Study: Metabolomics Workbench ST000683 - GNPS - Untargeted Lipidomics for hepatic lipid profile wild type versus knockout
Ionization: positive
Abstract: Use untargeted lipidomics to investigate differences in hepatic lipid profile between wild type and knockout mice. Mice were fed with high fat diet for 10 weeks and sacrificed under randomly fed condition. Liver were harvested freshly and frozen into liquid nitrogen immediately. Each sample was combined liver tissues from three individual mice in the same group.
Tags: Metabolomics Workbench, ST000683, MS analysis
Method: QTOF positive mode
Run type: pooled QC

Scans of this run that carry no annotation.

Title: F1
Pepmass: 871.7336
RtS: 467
productMz: [813.6839,184.0730,871.7336,813.6063]
I: [100,16,15,3]

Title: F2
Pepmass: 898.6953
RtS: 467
productMz: [840.6465,898.7063,184.0732,813.7047,813.6760]
I: [100,63,8,3,3]

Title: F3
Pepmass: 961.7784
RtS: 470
productMz: [961.7776,787.6697,184.0735,943.7327,619.6243,788.6686]
I: [100,98,14,5,4,2]

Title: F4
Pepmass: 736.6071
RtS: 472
productMz: [736.5991,463.3440,575.5037,439.3428,601.5228,719.5651,437.3294,184.0729,465.3588,391.3270,603.5340,701.5834,701.5504,611.2728]
I: [100,18,16,11,3,3,3,3,2,2,1,1,1,1]

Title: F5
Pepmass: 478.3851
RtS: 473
productMz: [478.3882,88.1128,396.4132,88.0727,443.2398]
I: [100,90,3,2,2]

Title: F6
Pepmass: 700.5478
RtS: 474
productMz: [618.5089,683.5472,579.5259,665.5474,387.2877,353.3077,355.2803,325.2721,642.5821,427.2847,313.2526,617.4979,311.2352,617.5320]
I: [100,54,17,16,14,14,12,9,9,5,5,5,4,4]

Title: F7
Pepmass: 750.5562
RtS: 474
productMz: [477.3568,575.4994,479.3729,453.3574,609.5729,451.3433,733.5972,184.0738,549.4786,88.1120,505.3838,608.5767,607.5636,185.0757]
I: [100,81,60,42,30,22,14,10,10,8,5,5,4,4]

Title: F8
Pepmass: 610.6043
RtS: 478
productMz: [575.5048,313.2749,337.2738,339.2907,311.2575,593.5144,263.2355,577.5211]
I: [100,49,46,14,8,6,5,3]

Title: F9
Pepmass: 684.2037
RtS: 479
productMz: [429.0884,684.2026,355.0705,341.0181,221.0846,281.0520,207.0326,400.9862,266.9998,295.1037,147.0657,489.0573,475.0054,324.9878]
I: [100,79,58,52,30,22,18,15,15,10,10,8,6,6]

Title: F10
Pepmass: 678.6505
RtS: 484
productMz: [678.6501,59.0626,379.2843,381.2980,602.5927,601.5214,661.5552,643.5617,661.4663,620.6062,573.4848,661.5119,407.3130,676.5262]
I: [100,10,6,5,4,4,3,2,2,1,1,1,1,1]

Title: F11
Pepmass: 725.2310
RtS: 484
productMz: [643.5244,725.2339,578.5182,452.3463,59.0630,665.4611,451.3465,426.3286,577.5146,425.3150,609.3862,665.5060,665.4342]
I: [100,70,18,10,7,6,6,6,4,3,3,3,2]

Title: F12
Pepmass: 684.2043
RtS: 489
productMz: [684.2046,429.0894,341.0189,355.0710,221.0843,281.0504,207.0327,266.9990,400.9833,147.0653,489.0505,295.1035,475.0054,324.9871]
I: [100,33,23,14,6,4,4,3,3,2,1,1,1,1]

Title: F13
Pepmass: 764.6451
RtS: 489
productMz: [491.3741,623.5024,575.5037,465.3563,467.3699,493.3911,603.5343,549.4820,747.6046,579.5347,577.5261,184.0730,282.2772,102.1275]
I: [100,69,50,40,40,16,15,8,8,7,7,5,5,5]

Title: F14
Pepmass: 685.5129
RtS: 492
productMz: [685.5177,430.0903,429.0906,341.0179,342.0197,356.0720,355.0723,221.0823,431.0927,281.0517,207.0318,266.9989,222.0852,147.0661]
I: [100,24,14,14,14,8,8,5,3,3,3,2,2,2]

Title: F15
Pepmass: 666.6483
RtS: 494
productMz: [631.5586,649.5677,648.6273,342.3086,364.2934,341.3021,365.2967,343.3110,363.2907,59.0629,340.2938,369.3251,575.5051,367.3130]
I: [100,45,37,27,24,20,19,18,11,9,8,7,7,7]

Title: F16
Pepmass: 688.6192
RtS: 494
productMz: [341.3063,671.5619,653.5482,387.2909,313.2541,295.2434,367.3212,229.1944]
I: [100,33,24,19,14,8,3,2]

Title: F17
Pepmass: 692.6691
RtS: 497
productMz: [692.6618,657.5721,675.5846,577.5197,414.2699,59.0628,340.2894,573.4841,392.3237,339.2900,413.2678,341.2951,421.3306,393.3232]
I: [100,24,22,14,10,7,7,6,6,5,4,4,4,3]

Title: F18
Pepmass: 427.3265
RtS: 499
productMz: [427.3259,418.3253,162.9453,264.2683,222.0187,418.8196,139.1146,185.1244,418.8412,418.3474,136.9304,244.1387,265.2708,118.9192]
I: [100,24,11,10,9,6,6,6,4,3,3,2,2,2]

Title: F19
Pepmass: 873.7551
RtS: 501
productMz: [815.7017,873.7521,184.0739,786.6114]
I: [100,38,14,2]

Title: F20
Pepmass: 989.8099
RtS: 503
productMz: [989.8073,815.7002,184.0729]
I: [100,78,11]

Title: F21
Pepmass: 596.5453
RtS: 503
productMz: [596.5451,254.2480,548.5394,285.2231,282.2796,302.2508,339.2892,313.2700,578.5856,594.6436,226.2161,579.5339,578.5189]
I: [100,45,33,6,5,4,3,3,2,1,1,1,1]

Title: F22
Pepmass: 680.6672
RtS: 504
productMz: [680.6668,663.4549,607.3909,551.3298,59.0633,495.2673,604.6002,439.2054,264.2696,662.6412,664.4601,381.3003,622.6121]
I: [100,79,25,17,17,14,6,4,3,2,2,2,2]

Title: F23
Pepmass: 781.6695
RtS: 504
productMz: [721.5394,722.4792,721.5872,576.4997,661.5189,578.5250,184.0758,598.4905,507.3997,721.4924,746.6102,481.3808,764.6192,630.6043]
I: [100,48,46,33,27,23,22,19,13,11,11,10,10,10]

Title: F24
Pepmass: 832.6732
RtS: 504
productMz: [832.6669,649.5131,773.5098,772.6158,184.0728,815.6697,797.6703,577.5176,789.5817,627.5302,533.3893,771.6127,559.4082,644.6183]
I: [100,30,28,16,12,4,4,4,3,3,2,2,2,1]

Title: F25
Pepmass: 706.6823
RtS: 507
productMz: [706.6815,59.0633,630.6189,605.6068,648.6254,264.2681,704.4323,587.5930,612.6057,604.6069]
I: [100,25,12,6,3,3,2,1,1,1]

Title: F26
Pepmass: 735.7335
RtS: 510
productMz: [735.7360,88.1133,630.6169,648.6323,184.0721,264.2682,612.6119,733.4045]
I: [100,33,24,10,5,4,2,1]

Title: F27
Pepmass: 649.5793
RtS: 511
productMz: [631.6227,264.2694,265.2724,613.6118,262.2525,263.2570,282.2794,601.6122,283.2836]
I: [100,20,16,13,7,5,3,3,2]

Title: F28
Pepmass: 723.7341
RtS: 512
productMz: [723.7281,663.4565,102.1281,495.2670,607.3881,551.3267,706.6381,721.2812,706.5009,604.6180,604.5886,349.2435,664.4593,622.6220]
I: [100,98,30,29,28,25,18,13,12,12,7,7,7,6]

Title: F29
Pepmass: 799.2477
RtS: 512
productMz: [799.2501,59.0633,184.0735,796.7300,796.6861]
I: [100,13,1,1,1]

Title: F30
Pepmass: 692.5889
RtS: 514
productMz: [657.5814,395.3512,675.5916,337.2742,339.2888,393.3366,575.5044,419.3141,414.2695,413.2664,577.5191,367.3211,365.3052,263.2372]
I: [100,39,32,31,22,21,13,6,5,4,4,3,3,2]
